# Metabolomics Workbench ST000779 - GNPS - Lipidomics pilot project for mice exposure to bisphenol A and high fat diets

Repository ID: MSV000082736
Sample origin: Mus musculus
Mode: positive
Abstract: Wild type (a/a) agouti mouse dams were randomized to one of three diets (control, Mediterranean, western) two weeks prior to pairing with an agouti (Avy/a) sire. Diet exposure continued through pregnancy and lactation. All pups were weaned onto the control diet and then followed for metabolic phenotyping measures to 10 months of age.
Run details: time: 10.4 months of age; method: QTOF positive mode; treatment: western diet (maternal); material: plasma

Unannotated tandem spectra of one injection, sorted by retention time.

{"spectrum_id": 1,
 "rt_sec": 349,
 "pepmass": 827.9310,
 "productMz": [184.0740, 780.5579, 809.5920],
 "ab": [405, 1000, 183]}

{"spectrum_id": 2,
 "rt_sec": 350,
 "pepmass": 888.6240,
 "productMz": [341.3060, 342.3104, 627.5374, 628.5405, 830.5740, 831.5786, 852.5564],
 "ab": [60, 50, 179, 1000, 232, 41, 95]}

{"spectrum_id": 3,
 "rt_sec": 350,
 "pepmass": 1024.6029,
 "productMz": [184.0736, 341.3060, 342.3094, 627.5367, 628.5404, 830.5710, 888.5706, 1024.6019],
 "ab": [98, 85, 66, 162, 1000, 946, 183, 175]}

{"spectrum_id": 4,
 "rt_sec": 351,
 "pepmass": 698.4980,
 "productMz": [119.0872, 184.0757, 264.2708, 267.2670, 367.3411, 385.3474, 395.3173, 413.3294, 529.3867, 547.4042, 621.0322, 621.0500, 621.3170, 681.4781, 698.4995],
 "ab": [92, 40, 44, 104, 79, 938, 33, 305, 162, 448, 31, 31, 52, 1000, 399]}

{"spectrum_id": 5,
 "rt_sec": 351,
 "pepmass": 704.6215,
 "productMz": [184.0732, 185.0760, 686.5708, 702.3539],
 "ab": [1000, 271, 73, 51]}

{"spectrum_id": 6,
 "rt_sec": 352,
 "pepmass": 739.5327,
 "productMz": [184.0730, 542.4910, 598.4929, 666.4833, 704.5798, 725.5588, 739.5322],
 "ab": [83, 301, 46, 414, 178, 1000, 366]}

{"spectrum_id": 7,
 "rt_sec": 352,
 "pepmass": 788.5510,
 "productMz": [184.0729, 313.2747, 339.2900, 577.5220, 647.5045, 703.5779, 756.5554, 761.5894],
 "ab": [488, 43, 36, 79, 451, 175, 1000, 174]}

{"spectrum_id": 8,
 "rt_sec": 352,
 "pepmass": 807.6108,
 "productMz": [184.0732, 185.0757, 647.5065, 756.5596, 788.6241, 805.0225],
 "ab": [1000, 325, 35, 34, 74, 166]}

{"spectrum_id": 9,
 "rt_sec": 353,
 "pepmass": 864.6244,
 "productMz": [184.0736, 806.5721, 830.5728, 864.6268],
 "ab": [177, 1000, 354, 172]}

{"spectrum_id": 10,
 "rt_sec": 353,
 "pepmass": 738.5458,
 "productMz": [184.0733, 597.4901, 706.5416, 738.5452],
 "ab": [450, 41, 1000, 144]}

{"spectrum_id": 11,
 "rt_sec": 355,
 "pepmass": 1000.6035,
 "productMz": [184.0732, 806.5732, 818.5771, 824.5842, 909.5497, 1000.6045],
 "ab": [101, 1000, 50, 143, 393, 341]}

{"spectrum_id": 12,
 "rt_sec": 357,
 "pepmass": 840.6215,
 "productMz": [184.0737, 782.5733, 806.5739, 840.6187],
 "ab": [194, 1000, 118, 281]}

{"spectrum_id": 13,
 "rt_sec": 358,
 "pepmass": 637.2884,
 "productMz": [147.1195, 184.0708, 196.9997, 279.2375, 313.1076, 341.2841, 442.9891, 449.1278, 449.1422, 619.0249, 619.5015, 637.2914],
 "ab": [48, 37, 6, 7, 7, 19, 17, 65, 9, 45, 15, 1000]}

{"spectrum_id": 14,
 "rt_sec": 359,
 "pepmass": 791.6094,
 "productMz": [184.0735, 369.3543, 370.3568, 568.5093, 595.4728, 608.4755, 692.5032, 719.4633, 732.4716, 732.5574, 733.5612, 745.4833, 751.5764, 754.5404, 778.5394, 779.5431, 791.5997],
 "ab": [223, 61, 57, 498, 31, 59, 553, 32, 57, 28, 324, 37, 844, 52, 228, 35, 1000]}

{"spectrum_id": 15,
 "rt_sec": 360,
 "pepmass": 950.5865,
 "productMz": [184.0735, 697.5123, 756.5582, 821.5096, 880.5849, 950.5807],
 "ab": [133, 43, 762, 36, 1000, 573]}

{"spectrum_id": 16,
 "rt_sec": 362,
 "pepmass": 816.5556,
 "productMz": [184.0738, 341.3073, 411.0463, 476.3198, 478.3324, 550.3325, 588.0716, 604.0366, 622.0374, 627.5391, 628.5531, 647.5008, 757.4755, 758.5795, 770.5057, 770.5742, 776.5302, 776.5655, 788.5632, 788.6158, 798.0688, 799.5510, 800.0944, 800.5847, 804.5677, 806.5716, 807.5775, 808.5775],
 "ab": [329, 61, 67, 56, 61, 53, 70, 69, 96, 755, 64, 75, 93, 112, 65, 1000, 49, 222, 371, 153, 80, 71, 52, 837, 67, 54, 147, 70]}

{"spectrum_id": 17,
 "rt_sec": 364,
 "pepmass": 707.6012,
 "productMz": [184.0729, 185.0764, 603.5375, 705.5934, 707.5998],
 "ab": [531, 48, 69, 1000, 367]}

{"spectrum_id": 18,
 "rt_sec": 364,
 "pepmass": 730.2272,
 "productMz": [184.0731, 185.0737, 705.5900, 707.5283, 707.6002, 717.5940],
 "ab": [960, 71, 811, 36, 457, 1000]}

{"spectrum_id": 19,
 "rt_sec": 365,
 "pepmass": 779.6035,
 "productMz": [184.0735, 571.4670, 572.4739, 625.4974, 625.5236, 695.4702, 696.4651, 705.6079, 707.5959, 717.5966, 729.5975, 730.5958, 754.5390, 755.5443, 755.6102, 766.5776, 779.6075],
 "ab": [377, 72, 49, 47, 69, 57, 35, 38, 53, 78, 31, 36, 390, 261, 458, 1000, 138]}

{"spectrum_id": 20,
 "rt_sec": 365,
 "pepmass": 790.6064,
 "productMz": [184.0729, 571.4705, 572.4720, 625.5138, 695.4689, 705.5889, 717.5883, 730.6079, 732.5569, 754.5392, 755.5191, 755.5449, 755.6089, 766.5779, 779.5213, 779.5466, 779.6045],
 "ab": [463, 57, 36, 84, 30, 42, 116, 59, 1000, 341, 67, 98, 372, 802, 41, 57, 248]}

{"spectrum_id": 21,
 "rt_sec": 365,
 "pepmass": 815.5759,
 "productMz": [184.0726, 732.5551, 746.4900, 754.5368, 755.6115, 766.5740, 779.6049, 790.5852, 805.5629, 805.6232, 806.5736, 807.5757],
 "ab": [487, 299, 30, 70, 65, 141, 46, 118, 156, 1000, 726, 367]}

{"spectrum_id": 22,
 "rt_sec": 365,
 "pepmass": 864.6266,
 "productMz": [184.0730, 805.6249, 806.5728, 864.6276],
 "ab": [108, 44, 1000, 166]}

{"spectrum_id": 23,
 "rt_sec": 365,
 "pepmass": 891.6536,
 "productMz": [184.0734, 806.5726, 833.5897, 864.6279, 891.6628],
 "ab": [144, 1000, 33, 79, 380]}

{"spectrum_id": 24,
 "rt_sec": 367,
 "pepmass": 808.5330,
 "productMz": [184.0734, 185.0763, 186.0779, 806.0258, 806.5726],
 "ab": [1000, 303, 119, 94, 46]}

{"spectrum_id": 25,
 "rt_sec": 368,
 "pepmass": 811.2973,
 "productMz": [184.0734, 185.0767, 186.0777, 808.5805],
 "ab": [511, 150, 65, 1000]}

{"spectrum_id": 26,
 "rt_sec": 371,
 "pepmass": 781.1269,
 "productMz": [146.9814, 184.0733, 263.2405, 465.2396, 478.3350, 526.3316, 575.5060, 576.5120, 597.4875, 598.4879, 598.5258, 721.4819, 722.4796, 745.4846, 758.5732, 760.5588, 760.6071],
 "ab": [310, 670, 33, 71, 72, 41, 295, 59, 1000, 594, 39, 890, 762, 48, 323, 56, 56]}

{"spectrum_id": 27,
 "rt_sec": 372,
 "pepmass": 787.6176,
 "productMz": [184.0735, 185.0764, 186.0778, 785.5814],
 "ab": [342, 148, 126, 1000]}

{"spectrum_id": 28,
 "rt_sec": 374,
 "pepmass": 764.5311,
 "productMz": [579.5359, 623.5047, 720.5566, 764.5317],
 "ab": [1000, 988, 61, 958]}

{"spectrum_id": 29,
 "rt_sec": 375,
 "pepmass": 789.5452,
 "productMz": [478.3299, 502.3309, 526.3310, 579.5358, 623.5043, 764.5313],
 "ab": [55, 39, 37, 1000, 993, 460]}

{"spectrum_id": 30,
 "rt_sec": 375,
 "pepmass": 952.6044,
 "productMz": [184.0735, 758.5724, 792.5925, 952.6026],
 "ab": [102, 1000, 72, 228]}
